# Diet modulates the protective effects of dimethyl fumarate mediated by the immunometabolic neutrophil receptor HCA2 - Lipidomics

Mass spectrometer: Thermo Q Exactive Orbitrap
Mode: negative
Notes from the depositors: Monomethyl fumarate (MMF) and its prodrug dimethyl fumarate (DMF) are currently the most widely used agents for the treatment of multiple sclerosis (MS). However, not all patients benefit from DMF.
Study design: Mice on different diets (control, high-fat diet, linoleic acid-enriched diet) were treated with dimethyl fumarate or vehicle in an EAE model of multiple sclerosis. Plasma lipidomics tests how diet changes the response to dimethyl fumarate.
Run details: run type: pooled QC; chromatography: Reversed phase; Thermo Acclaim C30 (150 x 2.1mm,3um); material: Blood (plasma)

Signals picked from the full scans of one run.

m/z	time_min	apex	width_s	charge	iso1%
972.5896	16.92	7.4e4	7	-	-
1553.5783	16.92	7.4e4	23	1	101
1196.6287	16.92	7.2e4	9	-	-
940.6231	16.92	7.1e4	6	-	-
1326.5769	16.92	7.0e4	23	-	-
878.6715	16.92	5.7e4	9	-	-
1488.5643	16.92	4.9e4	33	-	-
1475.5675	16.92	4.4e4	17	-	-
1597.5218	16.92	4.3e4	14	-	-
893.6102	16.92	4.0e4	7	-	-
784.6239	16.97	4.5e5	12	1	59
978.5965	16.97	1.7e5	7	1	65
910.6101	16.97	1.5e5	12	1	87
1114.5731	16.97	1.1e5	7	1	49
888.7160	16.97	9.1e4	12	1	56
852.6122	16.97	8.2e4	9	1	87
856.6045	16.97	8.0e4	9	1	63
1046.5867	16.97	7.3e4	9	-	-
1092.5882	16.97	6.2e4	9	-	-
1182.5595	16.97	5.6e4	9	1	77
915.6511	16.97	3.9e4	9	-	-
805.5828	16.97	3.8e4	38	-	-
646.6158	16.99	5.8e5	10	1	49
1171.7835	16.99	1.0e5	9	1	66
984.7430	16.99	8.0e4	20	1	69
826.5638	16.99	5.0e4	46	-	-
1058.7582	16.99	4.6e4	11	-	-
509.4959	16.99	4.2e4	58	-	-
711.6278	17.01	4.4e5	9	-	-
938.6901	17.01	4.2e5	18	1	56
684.6106	17.01	4.1e5	9	-	-
709.6121	17.01	2.9e5	13	1	49
682.5931	17.01	2.9e5	12	-	-
686.6075	17.01	1.3e5	9	1	59
1006.6778	17.01	9.6e4	16	1	66
730.5793	17.01	7.1e4	9	1	52
1689.5531	17.01	4.9e4	13	-	-
976.7403	17.09	8.2e4	12	1	70
1074.6672	17.09	4.4e4	17	1	76
780.5954	17.12	1.8e5	8	1	49
